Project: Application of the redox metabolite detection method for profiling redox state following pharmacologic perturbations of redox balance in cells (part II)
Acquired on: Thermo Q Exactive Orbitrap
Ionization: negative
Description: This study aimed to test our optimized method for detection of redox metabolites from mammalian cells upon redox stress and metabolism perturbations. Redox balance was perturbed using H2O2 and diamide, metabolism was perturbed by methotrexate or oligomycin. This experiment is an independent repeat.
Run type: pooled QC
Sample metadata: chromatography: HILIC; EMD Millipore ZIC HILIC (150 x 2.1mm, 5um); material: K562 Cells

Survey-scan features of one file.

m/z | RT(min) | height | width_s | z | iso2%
824.916 | 5.20 | 1.0e5 | 15 | - | -
161.046 | 5.20 | 7.3e4 | 28 | - | -
213.186 | 5.20 | 7.2e4 | 17 | - | -
821.579 | 5.20 | 6.7e4 | 11 | - | -
166.023 | 5.20 | 6.3e4 | 9 | - | -
248.973 | 5.20 | 6.0e4 | 11 | - | -
271.995 | 5.20 | 5.4e4 | 7 | - | -
141.092 | 5.20 | 5.1e4 | 13 | - | -
84.009 | 5.20 | 5.0e4 | 9 | - | -
241.145 | 5.20 | 4.9e4 | 6 | - | -
554.009 | 5.24 | 1.4e5 | 22 | - | -
168.050 | 5.24 | 9.3e4 | 15 | - | -
90.971 | 5.24 | 9.2e4 | 15 | - | -
187.098 | 5.24 | 7.9e4 | 56 | - | -
539.025 | 5.24 | 6.9e4 | 9 | - | -
236.125 | 5.24 | 6.9e4 | 9 | - | -
428.933 | 5.24 | 4.8e4 | 9 | - | -
277.145 | 5.24 | 4.2e4 | 6 | - | -
225.186 | 5.24 | 4.0e4 | 8 | - | -
277.996 | 5.24 | 3.8e4 | 6 | - | -
530.932 | 5.24 | 3.7e4 | 9 | - | -
199.000 | 5.27 | 1.3e5 | 28 | - | -
129.056 | 5.27 | 1.2e5 | 28 | - | -
155.108 | 5.27 | 6.8e4 | 11 | - | -
253.145 | 5.27 | 4.9e4 | 19 | - | -
458.936 | 5.27 | 4.7e4 | 15 | - | -
490.875 | 5.27 | 3.7e4 | 11 | - | -
394.916 | 5.27 | 3.6e4 | 9 | - | -
130.082 | 5.31 | 2.2e5 | 15 | - | -
185.112 | 5.31 | 1.5e5 | 78 | - | -
167.058 | 5.31 | 1.3e5 | 52 | - | -
151.040 | 5.31 | 1.3e5 | 202 | - | -
177.092 | 5.31 | 1.3e5 | 28 | - | -
432.921 | 5.31 | 9.1e4 | 10 | - | -
116.035 | 5.31 | 9.1e4 | 19 | - | -
309.102 | 5.31 | 7.0e4 | 13 | - | -
236.106 | 5.31 | 5.8e4 | 9 | - | -
157.051 | 5.31 | 5.1e4 | 11 | - | -
229.977 | 5.31 | 4.7e4 | 6 | - | -
395.008 | 5.31 | 4.5e4 | 9 | - | -
699.482 | 5.31 | 4.2e4 | 11 | - | -
381.205 | 5.31 | 3.8e4 | 6 | - | -
490.916 | 5.31 | 3.6e4 | 4 | - | -
261.010 | 5.31 | 3.6e4 | 9 | - | -
258.079 | 5.33 | 3.9e4 | 10 | - | -
100.986 | 5.35 | 3.6e5 | 63 | - | -
116.929 | 5.35 | 3.5e5 | 37 | - | -
312.172 | 5.35 | 1.6e5 | 9 | - | -
131.084 | 5.35 | 1.3e5 | 15 | - | -
276.045 | 5.35 | 8.7e4 | 10 | - | -
220.147 | 5.35 | 8.2e4 | 6 | - | -
172.958 | 5.35 | 7.3e4 | 13 | - | -
238.109 | 5.35 | 6.9e4 | 44 | - | -
425.973 | 5.35 | 5.9e4 | 22 | - | -
538.886 | 5.35 | 5.3e4 | 9 | - | -
406.904 | 5.35 | 5.0e4 | 6 | - | -
379.098 | 5.35 | 4.9e4 | 11 | - | -
74.025 | 5.35 | 4.9e4 | 13 | - | -
228.007 | 5.35 | 4.9e4 | 6 | - | -
610.019 | 5.35 | 4.7e4 | 6 | - | -
315.255 | 5.35 | 4.6e4 | 6 | - | -
536.906 | 5.35 | 4.5e4 | 6 | - | -
342.017 | 5.35 | 4.5e4 | 15 | - | -
236.174 | 5.35 | 4.4e4 | 9 | - | -
514.925 | 5.35 | 4.4e4 | 6 | - | -
223.077 | 5.35 | 4.2e4 | 6 | - | -
249.171 | 5.37 | 4.0e4 | 6 | - | -
137.105 | 5.38 | 4.7e5 | 17 | - | -
235.122 | 5.38 | 4.3e5 | 48 | - | -
456.940 | 5.38 | 3.9e5 | 38 | 1 | -
169.098 | 5.38 | 2.6e5 | 165 | - | -
522.912 | 5.38 | 2.1e5 | 27 | - | -
89.032 | 5.38 | 1.7e5 | 20 | - | -
283.164 | 5.38 | 1.5e5 | 14 | - | -
182.010 | 5.38 | 1.1e5 | 52 | - | -
239.060 | 5.38 | 1.1e5 | 8 | - | -
225.034 | 5.38 | 9.8e4 | 6 | - | -
235.134 | 5.38 | 8.0e4 | 9 | - | -
258.922 | 5.38 | 6.2e4 | 6 | - | -
75.045 | 5.38 | 5.2e4 | 19 | - | -
254.062 | 5.38 | 4.6e4 | 11 | - | -
283.257 | 5.38 | 4.5e4 | 6 | - | -
240.143 | 5.38 | 3.7e4 | 6 | - | -
89.002 | 5.42 | 3.7e5 | 13 | - | -
89.015 | 5.42 | 2.4e5 | 13 | - | -
459.328 | 5.42 | 1.3e5 | 13 | - | -
115.021 | 5.42 | 1.1e5 | 13 | - | -
263.023 | 5.42 | 1.1e5 | 14 | - | -
194.906 | 5.42 | 1.0e5 | 30 | - | -
163.062 | 5.42 | 9.9e4 | 15 | - | -
231.990 | 5.42 | 8.6e4 | 6 | - | -
340.204 | 5.42 | 7.8e4 | 57 | - | -
562.906 | 5.42 | 7.4e4 | 18 | - | -
269.979 | 5.42 | 5.2e4 | 6 | - | -
265.058 | 5.42 | 5.0e4 | 9 | - | -
605.991 | 5.42 | 4.9e4 | 6 | - | -
628.943 | 5.42 | 4.7e4 | 28 | - | -
309.174 | 5.42 | 3.9e4 | 6 | - | -
233.982 | 5.42 | 3.7e4 | 6 | - | -
382.010 | 5.42 | 3.6e4 | 6 | - | -
